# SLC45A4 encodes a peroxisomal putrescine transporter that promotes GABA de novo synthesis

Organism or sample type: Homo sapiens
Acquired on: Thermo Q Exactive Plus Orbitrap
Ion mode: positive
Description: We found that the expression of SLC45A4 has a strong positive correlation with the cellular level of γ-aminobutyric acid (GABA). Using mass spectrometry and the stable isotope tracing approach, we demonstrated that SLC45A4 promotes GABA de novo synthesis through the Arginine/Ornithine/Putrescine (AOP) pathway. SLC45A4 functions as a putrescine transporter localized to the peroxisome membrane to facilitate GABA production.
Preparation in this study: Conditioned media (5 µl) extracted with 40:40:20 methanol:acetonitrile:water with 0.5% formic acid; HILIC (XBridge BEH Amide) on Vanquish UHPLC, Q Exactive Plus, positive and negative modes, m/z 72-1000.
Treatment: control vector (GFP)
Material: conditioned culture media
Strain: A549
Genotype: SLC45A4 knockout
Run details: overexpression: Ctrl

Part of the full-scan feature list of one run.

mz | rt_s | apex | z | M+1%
415.278 | 257 | 4.5e4 | - | -
96.056 | 257 | 4.1e4 | - | -
121.065 | 257 | 3.8e4 | - | -
160.062 | 257 | 4.0e4 | - | -
388.212 | 257 | 3.9e4 | - | -
143.082 | 257 | 3.9e4 | - | -
399.178 | 257 | 1.1e5 | - | -
643.928 | 257 | 9.5e4 | - | -
542.894 | 257 | 6.3e4 | - | -
89.116 | 257 | 4.7e4 | - | -
394.353 | 257 | 4.7e4 | - | -
206.129 | 257 | 4.6e4 | - | -
224.149 | 257 | 4.3e4 | - | -
587.909 | 257 | 4.0e4 | - | -
191.128 | 257 | 3.9e4 | - | -
368.264 | 257 | 3.8e4 | - | -
353.117 | 258 | 1.5e5 | - | -
192.123 | 258 | 7.1e4 | - | -
524.881 | 258 | 5.2e4 | - | -
437.291 | 258 | 4.8e4 | - | -
116.082 | 258 | 3.9e4 | - | -
567.902 | 258 | 3.8e4 | - | -
175.001 | 258 | 3.9e4 | - | -
157.170 | 258 | 4.8e4 | - | -
197.968 | 258 | 4.7e4 | - | -
203.934 | 260 | 4.5e4 | - | -
93.022 | 260 | 4.6e4 | - | -
225.196 | 260 | 4.3e4 | - | -
496.304 | 261 | 5.1e4 | - | -
131.057 | 261 | 4.5e4 | - | -
544.903 | 261 | 3.9e4 | - | -
90.092 | 261 | 1.3e5 | - | -
338.108 | 261 | 9.5e4 | - | -
226.144 | 261 | 6.6e4 | - | -
224.186 | 261 | 6.3e4 | - | -
177.112 | 261 | 4.7e4 | - | -
145.097 | 261 | 4.5e4 | - | -
302.196 | 261 | 3.8e4 | - | -
101.071 | 263 | 1.9e5 | - | -
393.298 | 263 | 1.3e5 | - | -
